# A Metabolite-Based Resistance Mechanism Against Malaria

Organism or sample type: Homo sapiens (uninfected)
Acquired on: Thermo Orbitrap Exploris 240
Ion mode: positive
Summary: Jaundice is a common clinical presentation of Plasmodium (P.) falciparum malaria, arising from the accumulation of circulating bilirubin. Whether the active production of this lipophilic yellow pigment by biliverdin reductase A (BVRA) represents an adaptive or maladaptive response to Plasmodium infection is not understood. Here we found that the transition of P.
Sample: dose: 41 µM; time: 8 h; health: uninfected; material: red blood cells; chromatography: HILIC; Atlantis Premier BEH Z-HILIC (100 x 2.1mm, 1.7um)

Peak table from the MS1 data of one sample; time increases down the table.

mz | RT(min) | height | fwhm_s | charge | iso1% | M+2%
896.2902 | 15.48 | 1.7e5 | 9 | - | - | -
895.3480 | 15.48 | 1.2e5 | 6 | - | - | -
849.6033 | 15.48 | 1.1e5 | 6 | - | - | -
889.1158 | 15.48 | 1.0e5 | 6 | - | - | -
779.9730 | 15.48 | 9.5e4 | 8 | - | - | -
88.5855 | 15.48 | 8.3e4 | 11 | - | - | -
890.0583 | 15.50 | 2.5e5 | 7 | - | - | -
799.6848 | 15.50 | 2.5e5 | 8 | - | - | -
799.7353 | 15.50 | 2.3e5 | 35 | - | - | -
765.5508 | 15.50 | 1.6e5 | 8 | - | - | -
846.5507 | 15.50 | 1.4e5 | 6 | - | - | -
892.5276 | 15.50 | 1.0e5 | 6 | - | - | -
898.9361 | 15.50 | 9.6e4 | 5 | - | - | -
885.4639 | 15.51 | 2.2e5 | 21 | 3 | 86 | -
839.9985 | 15.51 | 2.0e5 | 9 | - | - | -
758.2006 | 15.51 | 1.7e5 | 12 | - | - | -
839.2779 | 15.51 | 1.6e5 | 28 | - | - | -
845.7166 | 15.51 | 1.5e5 | 13 | - | - | -
754.9490 | 15.51 | 1.3e5 | 9 | - | - | -
846.6645 | 15.53 | 2.3e5 | 12 | - | - | -
721.4781 | 15.54 | 2.9e5 | 12 | - | - | -
805.5287 | 15.54 | 2.6e5 | 19 | - | - | -
688.5472 | 15.54 | 2.4e5 | 5 | - | - | -
893.5866 | 15.54 | 2.3e5 | 12 | - | - | -
794.2611 | 15.54 | 2.0e5 | 8 | - | - | -
755.0488 | 15.54 | 1.7e5 | 14 | - | - | -
844.8849 | 15.54 | 1.4e5 | 22 | - | - | -
846.7194 | 15.56 | 3.5e5 | 10 | - | - | -
799.9978 | 15.56 | 3.2e5 | 8 | - | - | -
797.6325 | 15.56 | 2.9e5 | 11 | - | - | -
840.1659 | 15.56 | 2.4e5 | 12 | - | - | -
793.8938 | 15.56 | 2.3e5 | 9 | - | - | -
756.3490 | 15.56 | 2.0e5 | 15 | - | - | -
842.9433 | 15.56 | 2.0e5 | 12 | - | - | -
893.4681 | 15.56 | 2.0e5 | 6 | - | - | -
813.1621 | 15.56 | 1.7e5 | 22 | - | - | -
793.2089 | 15.56 | 1.6e5 | 10 | - | - | -
779.3349 | 15.56 | 1.4e5 | 41 | - | - | -
754.4992 | 15.56 | 1.4e5 | 11 | - | - | -
64.0156 | 15.58 | 2.5e5 | 117 | - | - | -
850.5034 | 15.58 | 2.4e5 | 11 | - | - | -
894.2304 | 15.58 | 2.1e5 | 16 | - | - | -
723.4298 | 15.58 | 1.7e5 | 9 | - | - | -
836.2183 | 15.58 | 1.7e5 | 6 | - | - | -
794.3156 | 15.58 | 1.6e5 | 10 | - | - | -
798.6835 | 15.58 | 1.6e5 | 6 | - | - | -
896.3467 | 15.58 | 1.0e5 | 6 | - | - | -
885.7415 | 15.59 | 2.9e5 | 7 | - | - | -
798.9454 | 15.59 | 2.5e5 | 12 | - | - | -
756.5002 | 15.59 | 2.2e5 | 5 | - | - | -
802.2600 | 15.61 | 2.4e5 | 29 | - | - | -
798.5786 | 15.61 | 2.4e5 | 4 | - | - | -
794.4193 | 15.61 | 2.0e5 | 9 | - | - | -
799.7876 | 15.61 | 1.8e5 | 15 | - | - | -
893.6444 | 15.61 | 1.3e5 | 10 | - | - | -
839.2209 | 15.62 | 2.5e5 | 6 | - | - | -
755.1477 | 15.62 | 2.4e5 | 6 | - | - | -
850.2245 | 15.62 | 2.4e5 | 26 | - | - | -
887.5854 | 15.62 | 2.2e5 | 9 | - | - | -
845.1086 | 15.62 | 2.1e5 | 15 | - | - | -
795.6302 | 15.62 | 1.9e5 | 8 | - | - | -
793.2605 | 15.62 | 1.6e5 | 8 | - | - | -
857.1674 | 15.62 | 1.4e5 | 5 | - | - | -
888.7631 | 15.62 | 1.3e5 | 6 | - | - | -
760.0970 | 15.64 | 1.3e5 | 12 | - | - | -
802.2077 | 15.65 | 2.6e5 | 10 | - | - | -
844.9973 | 15.65 | 2.3e5 | 6 | - | - | -
796.6316 | 15.65 | 2.3e5 | 10 | - | - | -
758.7005 | 15.65 | 1.8e5 | 12 | - | - | -
765.4029 | 15.65 | 1.6e5 | 23 | - | - | -
758.0004 | 15.65 | 1.5e5 | 10 | - | - | -
837.4427 | 15.65 | 1.3e5 | 6 | - | - | -
298.1867 | 15.67 | 4.6e5 | 9 | - | - | -
723.3353 | 15.67 | 3.2e5 | 19 | - | - | -
888.9390 | 15.67 | 2.7e5 | 26 | - | - | -
805.7922 | 15.67 | 2.2e5 | 17 | - | - | -
795.5777 | 15.67 | 2.1e5 | 11 | - | - | -
837.2183 | 15.67 | 1.9e5 | 8 | - | - | -
813.0558 | 15.67 | 1.3e5 | 6 | - | - | -
882.2964 | 15.67 | 1.2e5 | 6 | - | - | -
804.5768 | 15.67 | 1.0e5 | 6 | - | - | -
894.1709 | 15.68 | 3.6e5 | 5 | - | - | -
794.5250 | 15.68 | 3.1e5 | 7 | - | - | -
896.7017 | 15.68 | 2.8e5 | 12 | - | - | -
760.0472 | 15.68 | 2.1e5 | 17 | - | - | -
839.8311 | 15.68 | 2.1e5 | 16 | - | - | -
847.9392 | 15.68 | 1.8e5 | 13 | - | - | -
858.1135 | 15.68 | 1.7e5 | 6 | - | - | -
796.5258 | 15.70 | 4.0e5 | 13 | - | - | -
757.7015 | 15.70 | 3.2e5 | 14 | - | - | -
800.2605 | 15.70 | 2.8e5 | 11 | - | - | -
840.8887 | 15.70 | 2.6e5 | 12 | - | - | -
795.4718 | 15.70 | 2.5e5 | 8 | - | - | -
754.3959 | 15.70 | 2.3e5 | 6 | - | - | -
838.3859 | 15.70 | 2.2e5 | 27 | - | - | -
846.3831 | 15.70 | 1.7e5 | 5 | - | - | -
487.2123 | 15.70 | 1.5e5 | 4 | - | - | -
886.2337 | 15.70 | 1.4e5 | 9 | - | - | -
892.5879 | 15.70 | 1.3e5 | 7 | - | - | -
799.9969 | 15.71 | 4.0e5 | 3 | - | - | -
794.1031 | 15.71 | 3.7e5 | 23 | - | - | -
885.5216 | 15.71 | 3.3e5 | 11 | - | - | -
888.3508 | 15.71 | 2.7e5 | 17 | - | - | -
723.1914 | 15.71 | 2.5e5 | 23 | - | - | -
795.3137 | 15.71 | 2.4e5 | 8 | - | - | -
847.1066 | 15.71 | 2.1e5 | 6 | - | - | -
758.5004 | 15.71 | 2.1e5 | 15 | - | - | -
837.7194 | 15.71 | 2.1e5 | 7 | - | - | -
885.6325 | 15.71 | 2.1e5 | 19 | - | - | -
894.5245 | 15.71 | 1.9e5 | 9 | - | - | -
757.9505 | 15.71 | 1.7e5 | 6 | - | - | -
796.3682 | 15.73 | 6.2e5 | 5 | - | - | -
797.7361 | 15.73 | 4.0e5 | 14 | - | - | -
885.8532 | 15.73 | 1.7e5 | 27 | - | - | -
837.4947 | 15.73 | 1.6e5 | 8 | - | - | -
794.7885 | 15.74 | 4.5e5 | 16 | - | - | -
723.3827 | 15.74 | 3.4e5 | 13 | - | - | -
837.6640 | 15.74 | 2.6e5 | 11 | - | - | -
797.7890 | 15.74 | 2.6e5 | 25 | - | - | -
887.2307 | 15.74 | 2.5e5 | 17 | - | - | -
805.6341 | 15.74 | 2.4e5 | 10 | - | - | -
795.0515 | 15.74 | 2.4e5 | 15 | - | - | -
795.5263 | 15.74 | 2.0e5 | 13 | - | - | -
759.1999 | 15.76 | 3.8e5 | 8 | 2 | 93 | -
844.8309 | 15.76 | 3.6e5 | 6 | - | - | -
756.5003 | 15.76 | 3.6e5 | 17 | - | - | -
892.3526 | 15.76 | 3.4e5 | 8 | - | - | -
805.5816 | 15.76 | 3.3e5 | 21 | - | - | -
802.4194 | 15.76 | 3.0e5 | 7 | - | - | -
892.2921 | 15.76 | 2.9e5 | 15 | - | - | -
840.7218 | 15.76 | 2.7e5 | 8 | - | - | -
758.3491 | 15.76 | 1.5e5 | 8 | - | - | -
794.6832 | 15.78 | 5.6e5 | 5 | - | - | -
844.2190 | 15.78 | 4.6e5 | 14 | - | - | -
846.8861 | 15.78 | 4.6e5 | 12 | - | - | -
797.8956 | 15.78 | 4.4e5 | 7 | 1 | 52 | -
838.0521 | 15.78 | 4.4e5 | 24 | 1 | 82 | -
844.6074 | 15.78 | 4.2e5 | 21 | - | - | -
846.7744 | 15.78 | 4.0e5 | 32 | - | - | -
813.1094 | 15.78 | 3.9e5 | 11 | - | - | -
846.6638 | 15.78 | 3.3e5 | 10 | - | - | -
170.1172 | 15.78 | 3.0e5 | 47 | - | - | -
93.4945 | 15.78 | 2.7e5 | 67 | - | - | -
758.4507 | 15.78 | 2.6e5 | 12 | - | - | -
858.2250 | 15.78 | 2.4e5 | 26 | - | - | -
802.1031 | 15.78 | 2.4e5 | 6 | - | - | -
98.9744 | 15.78 | 2.3e5 | 36 | - | - | -
188.1277 | 15.78 | 1.8e5 | 80 | - | - | -
892.7029 | 15.78 | 1.8e5 | 13 | - | - | -
779.4269 | 15.79 | 6.3e5 | 5 | - | - | -
889.8213 | 15.79 | 6.3e5 | 6 | - | - | -
889.7047 | 15.79 | 5.8e5 | 19 | - | - | -
850.3916 | 15.79 | 5.6e5 | 6 | - | - | -
779.6990 | 15.79 | 5.6e5 | 7 | - | - | -
888.2908 | 15.79 | 4.8e5 | 19 | 1 | 47 | -
794.9989 | 15.79 | 4.7e5 | 17 | - | - | -
796.0525 | 15.79 | 4.5e5 | 16 | - | - | -
846.8301 | 15.79 | 4.4e5 | 17 | - | - | -
888.2325 | 15.79 | 4.4e5 | 20 | - | - | -
889.5277 | 15.79 | 4.2e5 | 20 | - | - | -
843.0563 | 15.79 | 3.9e5 | 14 | 1 | 83 | -
846.7186 | 15.79 | 3.7e5 | 25 | - | - | -
795.9471 | 15.79 | 3.6e5 | 6 | - | - | -
797.6837 | 15.79 | 3.6e5 | 8 | - | - | -
857.2674 | 15.79 | 3.6e5 | 89 | - | - | -
893.5881 | 15.79 | 3.5e5 | 9 | - | - | -
888.4094 | 15.79 | 3.5e5 | 24 | - | - | -
760.0469 | 15.79 | 3.4e5 | 6 | - | - | -
844.1633 | 15.79 | 3.4e5 | 9 | - | - | -
886.4679 | 15.79 | 3.1e5 | 18 | - | - | -
805.7401 | 15.79 | 3.0e5 | 18 | - | - | -
795.2619 | 15.79 | 2.8e5 | 8 | - | - | -
636.1438 | 15.79 | 2.7e5 | 17 | - | - | -
795.1056 | 15.79 | 2.5e5 | 10 | - | - | -
88.5621 | 15.79 | 2.5e5 | 70 | - | - | -
837.1640 | 15.79 | 2.5e5 | 10 | - | - | -
887.0552 | 15.79 | 1.6e5 | 9 | - | - | -
670.0759 | 15.79 | 1.6e5 | 8 | - | - | -
889.9992 | 15.81 | 6.0e5 | 19 | - | - | -
759.6015 | 15.81 | 5.7e5 | 10 | - | - | -
893.4118 | 15.81 | 5.2e5 | 9 | - | - | -
800.1032 | 15.81 | 4.9e5 | 6 | - | - | -
838.7758 | 15.81 | 4.9e5 | 38 | - | - | -
837.3860 | 15.81 | 4.6e5 | 5 | 2 | 57 | -
840.8327 | 15.81 | 4.3e5 | 10 | - | - | -
756.3504 | 15.81 | 4.0e5 | 4 | - | - | -
887.9976 | 15.81 | 3.6e5 | 9 | - | - | -
892.2338 | 15.81 | 3.4e5 | 10 | - | - | -
850.1687 | 15.81 | 3.4e5 | 15 | - | - | -
887.1738 | 15.81 | 2.9e5 | 25 | - | - | -
666.0696 | 15.81 | 2.4e5 | 13 | - | - | -
896.8798 | 15.81 | 2.4e5 | 14 | - | - | -
184.0730 | 15.81 | 1.4e5 | 9 | - | - | -
850.2804 | 15.82 | 6.0e5 | 7 | - | - | -
844.3291 | 15.82 | 5.7e5 | 15 | - | - | -
850.3361 | 15.82 | 5.5e5 | 13 | - | - | -
886.5259 | 15.82 | 4.9e5 | 7 | - | - | -
891.2939 | 15.82 | 4.8e5 | 10 | - | - | -
885.4114 | 15.82 | 4.4e5 | 6 | - | - | -
503.3181 | 15.82 | 4.3e5 | 7 | - | - | -
759.6523 | 15.82 | 4.2e5 | 10 | - | - | -
890.1158 | 15.82 | 4.2e5 | 12 | - | - | -
307.0828 | 15.82 | 4.1e5 | 7 | - | - | -
858.3911 | 15.82 | 3.6e5 | 5 | - | - | -
797.6318 | 15.82 | 3.4e5 | 11 | - | - | -
793.8913 | 15.82 | 3.3e5 | 9 | - | - | -
794.0503 | 15.82 | 3.3e5 | 32 | - | - | -
837.2743 | 15.82 | 3.0e5 | 20 | - | - | -
843.2204 | 15.82 | 3.0e5 | 14 | - | - | -
889.0563 | 15.82 | 3.0e5 | 8 | - | - | -
892.8218 | 15.82 | 3.0e5 | 19 | - | - | -
857.6688 | 15.82 | 3.0e5 | 36 | - | - | -
838.5531 | 15.82 | 2.8e5 | 13 | 3 | 205 | -
886.3490 | 15.82 | 2.8e5 | 15 | - | - | -
799.6857 | 15.82 | 2.7e5 | 9 | - | - | -
68.2406 | 15.82 | 2.7e5 | 8 | - | - | -
888.5268 | 15.82 | 2.5e5 | 9 | - | - | -
886.5865 | 15.82 | 2.0e5 | 6 | - | - | -
849.2724 | 15.82 | 1.8e5 | 8 | - | - | -
93.5068 | 15.82 | 1.7e5 | 52 | - | - | -
896.7606 | 15.82 | 1.7e5 | 11 | - | - | -
796.3163 | 15.84 | 6.2e5 | 11 | - | - | -
842.4988 | 15.84 | 5.4e5 | 12 | - | - | -
893.9947 | 15.84 | 5.0e5 | 11 | - | - | -
885.6872 | 15.84 | 4.8e5 | 11 | - | - | -
839.7771 | 15.84 | 4.8e5 | 14 | - | - | -
887.4663 | 15.84 | 4.4e5 | 7 | - | - | -
889.5865 | 15.84 | 4.0e5 | 20 | - | - | -
798.9992 | 15.84 | 3.9e5 | 14 | - | - | -
794.8407 | 15.84 | 3.7e5 | 18 | - | - | -
93.4698 | 15.84 | 3.3e5 | 70 | - | - | -
839.6649 | 15.84 | 3.3e5 | 17 | - | - | -
723.1441 | 15.84 | 3.2e5 | 22 | - | - | -
799.7878 | 15.84 | 3.1e5 | 31 | - | - | -
779.7906 | 15.84 | 2.8e5 | 22 | - | - | -
98.9614 | 15.84 | 2.2e5 | 31 | - | - | -
93.5006 | 15.84 | 2.2e5 | 63 | - | - | -
98.9875 | 15.84 | 2.1e5 | 16 | - | - | -
98.9941 | 15.84 | 1.6e5 | 11 | - | - | -
889.9401 | 15.85 | 6.3e5 | 19 | - | - | -
893.2937 | 15.85 | 6.1e5 | 27 | 1 | 66 | -
796.1037 | 15.85 | 5.8e5 | 13 | - | - | -
894.1127 | 15.85 | 5.5e5 | 21 | - | - | -
799.0518 | 15.85 | 5.3e5 | 20 | - | - | -
839.1087 | 15.85 | 5.2e5 | 14 | 2 | 94 | -
756.3996 | 15.85 | 5.0e5 | 27 | - | - | -
844.9423 | 15.85 | 4.8e5 | 7 | - | - | -
840.2217 | 15.85 | 4.7e5 | 14 | 3 | 145 | -
838.1630 | 15.85 | 4.2e5 | 7 | 3 | 124 | -
837.1094 | 15.85 | 4.0e5 | 19 | - | - | -
896.4074 | 15.85 | 3.7e5 | 18 | - | - | -
93.4821 | 15.85 | 3.6e5 | 64 | - | - | -
93.4759 | 15.85 | 3.3e5 | 67 | - | - | -
839.3848 | 15.85 | 3.1e5 | 8 | 2 | 73 | -
837.3299 | 15.85 | 3.0e5 | 18 | - | - | -
98.9810 | 15.85 | 2.8e5 | 20 | - | - | -
98.9679 | 15.85 | 2.3e5 | 35 | - | - | -
845.7726 | 15.85 | 2.0e5 | 9 | - | - | -
669.0779 | 15.85 | 1.9e5 | 8 | - | - | -
613.1254 | 15.85 | 1.8e5 | 7 | - | - | -
88.5855 | 15.85 | 1.5e5 | 59 | - | - | -
757.7015 | 15.87 | 5.2e5 | 9 | - | - | -
844.3847 | 15.87 | 5.2e5 | 21 | - | - | -
838.2748 | 15.87 | 5.0e5 | 18 | - | - | -
838.1082 | 15.87 | 4.9e5 | 18 | - | - | -
340.0804 | 15.87 | 4.9e5 | 8 | - | - | -
837.9973 | 15.87 | 4.6e5 | 13 | 3 | 79 | -
723.3350 | 15.87 | 4.4e5 | 15 | - | - | -
857.5683 | 15.87 | 4.3e5 | 21 | - | - | -
846.9962 | 15.87 | 3.9e5 | 12 | - | - | -
850.2250 | 15.87 | 3.7e5 | 25 | 3 | 85 | -
779.5175 | 15.87 | 3.7e5 | 14 | - | - | -
837.2170 | 15.87 | 3.7e5 | 6 | 2 | 69 | -
798.8405 | 15.87 | 3.6e5 | 8 | - | - | -
93.4883 | 15.87 | 3.5e5 | 63 | - | - | -
839.8327 | 15.87 | 3.5e5 | 7 | - | - | -
887.9389 | 15.87 | 3.0e5 | 17 | - | - | -
793.9977 | 15.87 | 3.0e5 | 39 | - | - | -
805.4767 | 15.87 | 2.6e5 | 25 | - | - | -
802.2092 | 15.87 | 2.6e5 | 7 | - | - | -
858.4476 | 15.87 | 2.3e5 | 7 | - | - | -
651.1143 | 15.87 | 1.7e5 | 7 | - | - | -
888.5867 | 15.87 | 1.5e5 | 9 | - | - | -
889.8809 | 15.88 | 6.0e5 | 17 | - | - | -
890.0573 | 15.88 | 5.4e5 | 15 | - | - | -
228.1954 | 15.88 | 4.2e5 | 162 | - | - | -
794.5777 | 15.88 | 4.0e5 | 13 | 1 | 64 | -
723.1916 | 15.88 | 2.8e5 | 5 | - | - | -
858.3376 | 15.88 | 2.5e5 | 12 | - | - | -
798.7888 | 15.88 | 2.4e5 | 16 | - | - | -
93.4636 | 15.88 | 2.4e5 | 67 | - | - | -
88.5504 | 15.88 | 1.6e5 | 70 | - | - | -
841.8882 | 15.90 | 6.0e5 | 12 | - | - | -
798.3164 | 15.90 | 5.7e5 | 6 | - | - | -
893.0560 | 15.90 | 5.6e5 | 14 | 1 | 90 | -
857.4682 | 15.90 | 5.3e5 | 12 | - | - | -
850.4477 | 15.90 | 4.4e5 | 42 | - | - | -
892.9387 | 15.90 | 4.3e5 | 20 | 1 | 88 | -
894.1714 | 15.90 | 4.2e5 | 7 | - | - | -
890.1759 | 15.90 | 3.9e5 | 15 | - | - | -
891.4108 | 15.90 | 3.7e5 | 41 | - | - | -
896.6429 | 15.90 | 3.4e5 | 24 | - | - | -
802.1546 | 15.90 | 3.0e5 | 23 | - | - | -
882.4089 | 15.90 | 2.9e5 | 16 | - | - | -
857.1664 | 15.90 | 2.5e5 | 19 | - | - | -
844.7752 | 15.90 | 2.4e5 | 29 | - | - | -
888.8797 | 15.90 | 2.3e5 | 30 | - | - | -
800.2072 | 15.91 | 3.6e5 | 37 | - | - | -
794.1551 | 15.91 | 3.3e5 | 21 | - | - | -
758.2006 | 15.91 | 2.7e5 | 21 | - | - | -
759.0991 | 15.91 | 2.6e5 | 11 | - | - | -
793.4193 | 15.91 | 2.5e5 | 9 | - | - | -
894.5243 | 15.91 | 2.3e5 | 7 | - | - | -
98.9548 | 15.91 | 1.7e5 | 18 | - | - | -
799.5802 | 15.93 | 6.4e5 | 12 | - | - | -
891.8812 | 15.93 | 4.1e5 | 8 | - | - | -
890.2921 | 15.93 | 4.0e5 | 30 | - | - | -
794.8938 | 15.93 | 3.8e5 | 17 | - | - | -
765.4041 | 15.93 | 3.8e5 | 7 | - | - | -
839.5543 | 15.93 | 3.0e5 | 36 | - | - | -
885.5768 | 15.93 | 2.9e5 | 29 | - | - | -
889.4693 | 15.93 | 2.5e5 | 7 | - | - | -
846.6635 | 15.93 | 2.4e5 | 5 | - | - | -
843.1654 | 15.93 | 2.3e5 | 27 | - | - | -
798.6833 | 15.93 | 2.1e5 | 11 | - | - | -
795.2100 | 15.93 | 1.4e5 | 6 | - | - | -
794.8403 | 15.95 | 4.6e5 | 8 | - | - | -
888.9985 | 15.95 | 4.0e5 | 13 | - | - | -
885.4655 | 15.95 | 3.6e5 | 13 | - | - | -
841.9434 | 15.95 | 3.4e5 | 28 | - | - | -
721.5258 | 15.95 | 2.8e5 | 15 | - | - | -
886.4071 | 15.95 | 2.6e5 | 24 | - | - | -
758.0502 | 15.95 | 2.2e5 | 11 | - | - | -
892.3511 | 15.95 | 2.2e5 | 4 | - | - | -
802.4707 | 15.95 | 2.0e5 | 20 | - | - | -
895.2297 | 15.95 | 1.6e5 | 7 | - | - | -
797.5276 | 15.96 | 5.9e5 | 6 | - | - | -
888.0553 | 15.96 | 4.8e5 | 21 | - | - | -
759.1495 | 15.96 | 4.6e5 | 7 | - | - | -
795.9991 | 15.96 | 4.1e5 | 16 | - | - | -
794.9462 | 15.96 | 3.7e5 | 15 | - | - | -
896.5252 | 15.96 | 3.7e5 | 6 | - | - | -
837.8864 | 15.96 | 3.6e5 | 8 | - | - | -
795.4728 | 15.96 | 3.2e5 | 8 | - | - | -
799.7358 | 15.96 | 3.1e5 | 25 | - | - | -
887.3491 | 15.96 | 3.0e5 | 20 | - | - | -
896.4680 | 15.96 | 3.0e5 | 43 | - | - | -
858.2262 | 15.96 | 2.6e5 | 15 | - | - | -
758.1000 | 15.96 | 2.3e5 | 16 | - | - | -
805.4229 | 15.96 | 2.2e5 | 29 | - | - | -
837.3855 | 15.96 | 1.9e5 | 15 | - | - | -
892.2926 | 15.98 | 3.7e5 | 10 | - | - | -
798.8930 | 15.98 | 2.9e5 | 7 | - | - | -
893.8766 | 15.98 | 2.7e5 | 29 | - | - | -
795.1040 | 15.98 | 2.1e5 | 6 | - | - | -
779.8819 | 15.98 | 2.0e5 | 10 | - | - | -
894.5830 | 15.98 | 1.9e5 | 16 | - | - | -
757.0008 | 15.99 | 4.9e5 | 40 | - | - | -
800.1555 | 15.99 | 4.2e5 | 20 | - | - | -
847.0516 | 15.99 | 3.6e5 | 19 | - | - | -
839.7207 | 15.99 | 3.4e5 | 46 | - | - | -
844.0549 | 15.99 | 3.4e5 | 7 | - | - | -
798.5788 | 15.99 | 3.1e5 | 20 | - | - | -
844.8865 | 15.99 | 1.8e5 | 8 | - | - | -
836.3302 | 15.99 | 1.8e5 | 5 | - | - | -
845.7168 | 15.99 | 1.7e5 | 6 | - | - | -
836.1626 | 15.99 | 1.6e5 | 6 | - | - | -
797.8419 | 16.01 | 3.5e5 | 4 | - | - | -
839.2772 | 16.01 | 2.8e5 | 21 | - | - | -
886.5853 | 16.01 | 2.8e5 | 10 | 1 | 82 | -
838.5540 | 16.01 | 2.7e5 | 5 | - | - | -
894.3489 | 16.01 | 2.5e5 | 31 | - | - | -
882.4649 | 16.01 | 2.0e5 | 28 | - | - | -
844.4403 | 16.02 | 5.1e5 | 15 | - | - | -
723.2885 | 16.02 | 3.5e5 | 8 | - | - | -
688.5926 | 16.02 | 2.7e5 | 8 | - | - | -
688.6381 | 16.02 | 1.9e5 | 7 | - | - | -
845.9976 | 16.02 | 1.9e5 | 13 | - | - | -
805.8461 | 16.02 | 1.9e5 | 19 | - | - | -
802.1016 | 16.02 | 1.4e5 | 6 | - | - | -
857.3679 | 16.04 | 3.7e5 | 22 | - | - | -
805.6349 | 16.04 | 3.7e5 | 11 | - | - | -
800.3130 | 16.04 | 3.6e5 | 33 | 1 | 76 | -
889.2349 | 16.04 | 1.8e5 | 13 | - | - | -
199.1801 | 16.04 | 1.4e5 | 5 | - | - | -
889.6457 | 16.05 | 6.0e5 | 6 | - | - | -
844.4958 | 16.05 | 5.6e5 | 31 | - | - | -
892.9972 | 16.05 | 4.2e5 | 40 | - | - | -
838.4420 | 16.05 | 3.8e5 | 22 | - | - | -
723.3832 | 16.05 | 3.4e5 | 6 | - | - | -
758.3002 | 16.05 | 3.1e5 | 9 | - | - | -
886.2305 | 16.05 | 2.2e5 | 6 | - | - | -
800.4742 | 16.05 | 2.0e5 | 6 | - | - | -
840.0535 | 16.05 | 1.9e5 | 6 | - | - | -
93.4574 | 16.05 | 1.5e5 | 41 | - | - | -
889.7047 | 16.07 | 6.0e5 | 19 | - | - | -
838.7205 | 16.07 | 4.4e5 | 16 | - | - | -
800.2600 | 16.07 | 3.9e5 | 11 | - | - | -
805.5287 | 16.07 | 3.4e5 | 14 | - | - | -
758.4004 | 16.07 | 3.2e5 | 6 | - | - | -
